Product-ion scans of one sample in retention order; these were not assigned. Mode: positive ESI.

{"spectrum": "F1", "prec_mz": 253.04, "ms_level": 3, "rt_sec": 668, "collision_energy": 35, "data": [[127.957, 70], [145.005, 44], [145.988, 1000], [151.956, 296], [154.072, 55], [154.952, 64], [171.148, 114], [172.093, 519], [172.872, 78], [180.029, 142], [192.039, 65], [196.032, 192], [207.054, 346], [208.137, 266], [209.065, 654], [210.094, 160], [224.121, 226], [225.126, 542], [235.002, 206], [236.058, 463]]}

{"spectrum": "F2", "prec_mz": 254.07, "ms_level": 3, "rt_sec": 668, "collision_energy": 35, "data": [[210.059, 548], [236.072, 1000]]}

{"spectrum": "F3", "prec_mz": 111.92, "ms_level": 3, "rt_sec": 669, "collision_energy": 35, "data": [[94.757, 1000]]}

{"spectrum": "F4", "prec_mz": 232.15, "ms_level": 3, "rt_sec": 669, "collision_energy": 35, "data": [[159.966, 1000]]}

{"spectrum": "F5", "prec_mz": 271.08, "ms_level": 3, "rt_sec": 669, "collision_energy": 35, "data": [[198.208, 104], [200.147, 52], [202.816, 248], [226.981, 134], [253.037, 1000], [254.078, 192]]}

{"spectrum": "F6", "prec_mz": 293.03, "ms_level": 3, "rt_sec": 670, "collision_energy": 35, "data": [[264.070, 1000]]}

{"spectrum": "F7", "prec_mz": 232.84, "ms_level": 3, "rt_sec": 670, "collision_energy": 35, "data": [[164.845, 1000]]}

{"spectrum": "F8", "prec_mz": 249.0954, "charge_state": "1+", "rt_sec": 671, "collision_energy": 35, "data": [[111.970, 1000], [159.933, 195], [178.001, 246], [232.104, 800]]}

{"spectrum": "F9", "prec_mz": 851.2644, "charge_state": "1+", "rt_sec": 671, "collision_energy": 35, "data": [[347.216, 51], [365.182, 67], [509.325, 281], [527.269, 407], [629.340, 85], [671.406, 251], [689.307, 1000], [690.295, 78], [791.308, 314], [792.511, 48], [801.925, 52]]}

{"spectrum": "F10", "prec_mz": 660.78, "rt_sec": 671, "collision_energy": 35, "data": [[544.947, 85], [562.817, 1000], [610.924, 68], [624.816, 64], [642.772, 426], [644.072, 146]]}

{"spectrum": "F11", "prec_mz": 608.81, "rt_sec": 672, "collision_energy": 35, "data": [[249.069, 73], [510.967, 1000], [558.989, 41], [559.933, 54], [562.953, 54], [586.227, 53], [590.034, 49], [590.818, 372]]}

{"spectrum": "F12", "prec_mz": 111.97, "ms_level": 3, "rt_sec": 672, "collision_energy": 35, "data": [[94.949, 1000]]}

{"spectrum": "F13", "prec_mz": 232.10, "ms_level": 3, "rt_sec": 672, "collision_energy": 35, "data": [[159.994, 1000]]}

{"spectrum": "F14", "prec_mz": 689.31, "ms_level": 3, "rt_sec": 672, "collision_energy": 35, "data": [[347.138, 171], [365.263, 240], [467.142, 60], [509.250, 414], [527.220, 1000], [528.324, 57], [629.423, 409], [671.314, 56]]}

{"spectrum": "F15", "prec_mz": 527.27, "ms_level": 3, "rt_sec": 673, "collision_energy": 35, "data": [[347.187, 381], [365.234, 1000], [467.334, 399]]}

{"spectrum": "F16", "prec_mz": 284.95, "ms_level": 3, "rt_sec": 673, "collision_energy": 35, "data": [[164.821, 146], [266.901, 1000]]}

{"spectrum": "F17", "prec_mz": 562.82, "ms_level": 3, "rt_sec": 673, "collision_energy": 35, "data": [[526.853, 47], [544.846, 1000]]}

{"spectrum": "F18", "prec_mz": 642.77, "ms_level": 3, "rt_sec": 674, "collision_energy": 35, "data": [[431.102, 47], [435.195, 101], [452.818, 51], [544.935, 507], [624.814, 1000]]}

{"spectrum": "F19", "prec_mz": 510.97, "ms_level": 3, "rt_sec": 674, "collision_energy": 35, "data": [[271.146, 55], [391.047, 552], [413.085, 175], [493.067, 1000]]}

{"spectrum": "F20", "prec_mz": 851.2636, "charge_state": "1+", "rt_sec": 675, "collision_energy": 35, "data": [[347.171, 48], [365.228, 42], [509.246, 271], [527.272, 422], [629.325, 91], [671.315, 300], [689.344, 1000], [690.369, 68], [791.336, 383], [805.328, 50]]}

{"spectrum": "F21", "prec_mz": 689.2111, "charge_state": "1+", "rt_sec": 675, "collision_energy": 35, "data": [[347.212, 178], [365.178, 196], [467.393, 66], [509.245, 591], [510.359, 45], [527.262, 1000], [528.250, 76], [629.310, 353], [653.009, 48], [671.266, 61]]}

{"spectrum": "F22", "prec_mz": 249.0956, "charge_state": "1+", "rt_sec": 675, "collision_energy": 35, "data": [[111.973, 1000], [159.955, 149], [178.154, 169], [180.900, 41], [232.006, 739]]}

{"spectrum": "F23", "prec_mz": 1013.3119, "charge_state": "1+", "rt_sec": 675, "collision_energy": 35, "data": [[509.280, 144], [527.343, 168], [629.340, 48], [671.359, 272], [689.338, 479], [791.358, 124], [833.288, 329], [851.361, 1000], [893.436, 81], [914.833, 42], [953.375, 763], [995.405, 65]]}

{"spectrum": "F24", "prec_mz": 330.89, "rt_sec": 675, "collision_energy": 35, "data": [[263.076, 46], [271.104, 1000], [272.241, 327], [285.033, 351]]}

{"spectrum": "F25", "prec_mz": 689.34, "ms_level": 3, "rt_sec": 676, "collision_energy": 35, "data": [[347.300, 169], [365.129, 198], [467.118, 62], [509.202, 459], [527.251, 1000], [528.475, 45], [569.252, 56], [629.270, 477]]}

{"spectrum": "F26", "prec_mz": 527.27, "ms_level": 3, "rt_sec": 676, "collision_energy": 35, "data": [[347.147, 651], [365.263, 1000], [407.121, 82], [467.179, 418], [509.194, 49]]}

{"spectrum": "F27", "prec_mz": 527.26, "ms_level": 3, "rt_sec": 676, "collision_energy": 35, "data": [[347.208, 497], [365.196, 1000], [366.244, 43], [467.330, 253], [509.211, 55]]}

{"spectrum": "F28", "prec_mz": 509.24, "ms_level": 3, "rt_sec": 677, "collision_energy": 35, "data": [[347.225, 1000]]}

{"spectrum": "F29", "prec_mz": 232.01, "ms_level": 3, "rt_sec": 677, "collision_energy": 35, "data": [[159.946, 1000]]}

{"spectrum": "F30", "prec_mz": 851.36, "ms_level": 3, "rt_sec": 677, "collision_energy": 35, "data": [[346.982, 45], [509.275, 302], [527.272, 470], [629.220, 111], [671.357, 505], [689.429, 1000], [731.410, 121], [791.348, 941], [833.355, 109]]}

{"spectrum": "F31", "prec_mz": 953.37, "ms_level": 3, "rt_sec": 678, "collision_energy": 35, "data": [[467.207, 75], [509.325, 74], [629.343, 191], [671.405, 173], [791.370, 510], [833.380, 248], [893.338, 1000]]}

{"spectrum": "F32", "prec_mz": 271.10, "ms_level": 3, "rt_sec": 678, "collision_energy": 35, "data": [[198.080, 259], [200.143, 51], [227.186, 90], [253.053, 1000], [254.048, 312]]}

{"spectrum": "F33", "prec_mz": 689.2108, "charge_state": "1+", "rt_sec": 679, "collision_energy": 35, "data": [[347.214, 214], [365.269, 241], [467.378, 67], [509.215, 540], [510.306, 50], [527.237, 1000], [528.211, 90], [629.296, 336], [630.313, 58]]}

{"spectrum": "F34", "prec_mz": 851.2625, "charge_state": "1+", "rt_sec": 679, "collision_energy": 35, "data": [[347.152, 74], [365.173, 62], [509.221, 341], [527.260, 517], [629.347, 122], [671.308, 299], [689.285, 1000], [690.262, 47], [791.365, 544], [792.405, 63], [833.334, 53]]}

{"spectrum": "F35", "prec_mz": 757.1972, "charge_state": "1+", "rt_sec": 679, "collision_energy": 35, "data": [[591.201, 109], [631.043, 43], [650.944, 182], [688.797, 245], [689.459, 775], [699.194, 45], [710.559, 109], [711.240, 1000], [721.050, 49], [722.197, 66], [734.268, 97]]}

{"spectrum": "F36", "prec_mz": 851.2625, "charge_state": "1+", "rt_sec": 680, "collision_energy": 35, "data": [[347.274, 101], [365.161, 88], [467.291, 44], [509.253, 409], [510.373, 126], [527.237, 601], [528.214, 147], [629.393, 108], [630.460, 46], [671.297, 397], [672.383, 165], [689.298, 1000], [690.348, 410], [731.348, 42], [791.371, 681], [792.366, 237], [833.358, 48]]}

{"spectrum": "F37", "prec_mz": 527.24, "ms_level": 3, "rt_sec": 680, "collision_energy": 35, "data": [[305.180, 41], [347.210, 632], [365.252, 1000], [467.225, 432], [509.413, 90]]}

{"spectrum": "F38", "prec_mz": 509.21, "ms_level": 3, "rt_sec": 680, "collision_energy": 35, "data": [[347.165, 1000]]}

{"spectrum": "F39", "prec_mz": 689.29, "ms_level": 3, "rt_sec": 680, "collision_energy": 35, "data": [[347.146, 156], [365.267, 211], [467.297, 65], [509.284, 473], [527.338, 1000], [528.272, 58], [629.383, 619], [671.440, 108]]}

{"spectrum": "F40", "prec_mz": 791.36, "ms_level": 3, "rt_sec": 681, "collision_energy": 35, "data": [[347.254, 52], [467.192, 262], [509.260, 195], [569.408, 80], [629.353, 361], [671.237, 263], [731.318, 1000]]}

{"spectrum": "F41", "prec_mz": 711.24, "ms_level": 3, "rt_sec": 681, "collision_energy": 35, "data": [[294.846, 1000], [509.396, 792], [530.760, 341], [594.815, 419], [622.009, 654], [652.942, 164], [668.465, 958]]}

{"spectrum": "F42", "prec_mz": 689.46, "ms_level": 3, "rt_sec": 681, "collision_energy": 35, "data": [[365.322, 560], [417.958, 491], [560.540, 854], [615.143, 1000]]}

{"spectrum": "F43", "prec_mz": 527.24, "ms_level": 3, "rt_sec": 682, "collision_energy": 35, "data": [[347.141, 479], [348.189, 61], [365.194, 1000], [366.303, 92], [467.319, 341], [468.311, 43], [509.206, 63]]}

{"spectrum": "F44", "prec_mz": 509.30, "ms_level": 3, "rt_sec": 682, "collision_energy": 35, "data": [[347.166, 1000], [348.130, 114]]}

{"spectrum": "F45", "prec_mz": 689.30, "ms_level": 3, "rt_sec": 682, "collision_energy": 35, "data": [[347.203, 96], [365.209, 296], [366.354, 45], [467.215, 51], [509.209, 393], [510.332, 110], [527.257, 1000], [528.306, 244], [569.366, 43], [629.251, 579], [630.302, 158], [671.294, 87]]}

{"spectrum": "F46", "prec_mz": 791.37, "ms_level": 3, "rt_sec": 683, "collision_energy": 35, "data": [[346.996, 79], [467.156, 111], [509.288, 177], [569.215, 45], [629.323, 271], [630.326, 245], [671.451, 364], [672.432, 81], [731.304, 1000], [732.263, 422], [774.617, 43]]}

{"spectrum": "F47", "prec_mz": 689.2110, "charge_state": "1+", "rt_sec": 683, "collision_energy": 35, "data": [[347.178, 207], [365.232, 256], [467.361, 50], [509.247, 570], [527.286, 1000], [528.153, 55], [629.276, 450], [671.350, 51]]}

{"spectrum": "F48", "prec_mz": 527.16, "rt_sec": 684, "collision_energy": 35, "data": [[305.148, 59], [347.239, 673], [365.192, 1000], [366.302, 51], [390.711, 65], [400.856, 201], [410.903, 60], [458.758, 95], [467.247, 428], [468.281, 46], [480.784, 74], [509.317, 60]]}

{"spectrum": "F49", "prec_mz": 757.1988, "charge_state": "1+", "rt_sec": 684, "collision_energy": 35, "data": [[303.252, 308], [419.190, 96], [471.433, 219], [492.956, 159], [507.063, 102], [589.313, 149], [601.055, 439], [623.031, 131], [628.612, 243], [631.062, 549], [637.171, 245], [639.183, 305], [640.895, 1000], [682.529, 151], [688.881, 840], [689.869, 115], [696.743, 158], [698.951, 556], [699.620, 611], [711.263, 159], [721.832, 78], [732.342, 234]]}

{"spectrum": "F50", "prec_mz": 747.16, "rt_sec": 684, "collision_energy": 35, "data": [[591.131, 90], [689.308, 1000]]}

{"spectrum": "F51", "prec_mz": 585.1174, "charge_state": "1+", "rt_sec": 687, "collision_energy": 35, "data": [[516.716, 79], [527.211, 1000]]}

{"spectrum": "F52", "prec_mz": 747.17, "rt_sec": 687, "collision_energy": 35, "data": [[591.318, 93], [678.551, 57], [689.372, 1000]]}

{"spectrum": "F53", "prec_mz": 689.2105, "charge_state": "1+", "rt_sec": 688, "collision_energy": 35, "data": [[347.204, 292], [365.183, 397], [366.278, 58], [467.321, 68], [509.272, 670], [510.371, 155], [527.278, 1000], [528.300, 262], [622.634, 43], [629.333, 515], [630.425, 200], [671.299, 89]]}

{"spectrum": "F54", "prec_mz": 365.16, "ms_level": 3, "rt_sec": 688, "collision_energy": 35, "data": [[203.077, 885], [305.219, 1000], [335.186, 130], [347.045, 162]]}

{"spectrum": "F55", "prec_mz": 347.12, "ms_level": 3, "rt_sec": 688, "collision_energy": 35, "data": [[185.032, 1000], [328.860, 85]]}

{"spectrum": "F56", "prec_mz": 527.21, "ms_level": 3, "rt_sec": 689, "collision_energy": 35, "data": [[305.150, 77], [347.102, 579], [365.177, 1000], [467.229, 462], [509.249, 71]]}

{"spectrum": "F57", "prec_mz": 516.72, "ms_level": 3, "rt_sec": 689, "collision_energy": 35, "data": [[271.255, 53], [381.046, 63], [388.969, 106], [390.850, 1000], [396.927, 43], [398.640, 625], [400.706, 775], [448.764, 773]]}

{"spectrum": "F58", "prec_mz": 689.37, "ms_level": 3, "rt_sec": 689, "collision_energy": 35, "data": [[298.452, 75], [347.265, 158], [365.239, 329], [509.235, 102], [527.288, 1000], [629.430, 220], [671.506, 176]]}

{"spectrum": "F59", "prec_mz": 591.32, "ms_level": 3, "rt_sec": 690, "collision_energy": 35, "data": [[267.105, 345], [326.559, 1000], [347.406, 297], [526.256, 418]]}

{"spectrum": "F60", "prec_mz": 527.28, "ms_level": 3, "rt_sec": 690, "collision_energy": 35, "data": [[347.097, 659], [365.264, 1000], [366.278, 116], [407.148, 55], [437.101, 58], [467.327, 486], [468.370, 102], [497.266, 56], [509.429, 118]]}

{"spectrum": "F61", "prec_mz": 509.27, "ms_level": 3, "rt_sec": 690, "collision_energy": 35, "data": [[290.059, 80], [347.232, 1000], [348.191, 163], [452.112, 52]]}

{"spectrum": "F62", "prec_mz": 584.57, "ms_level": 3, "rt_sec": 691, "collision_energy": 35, "data": [[227.150, 49], [235.002, 54], [448.523, 78], [450.955, 54], [456.702, 75], [458.716, 1000], [466.754, 152], [467.358, 65], [468.821, 225], [516.484, 757], [517.108, 42], [527.182, 50]]}

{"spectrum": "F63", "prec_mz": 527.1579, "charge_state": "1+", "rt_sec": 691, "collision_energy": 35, "data": [[305.263, 50], [347.212, 697], [365.153, 1000], [400.761, 46], [467.243, 438], [468.330, 42], [509.343, 167]]}

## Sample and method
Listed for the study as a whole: food metagenome, blank sample
Mass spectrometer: LTQ-FT (Thermo Fisher Scientific)
Run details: organism: food metagenome; food: Pork sausage Vienna
Dataset: Untargeted metabolome analysis of foods using LC-MS (1)
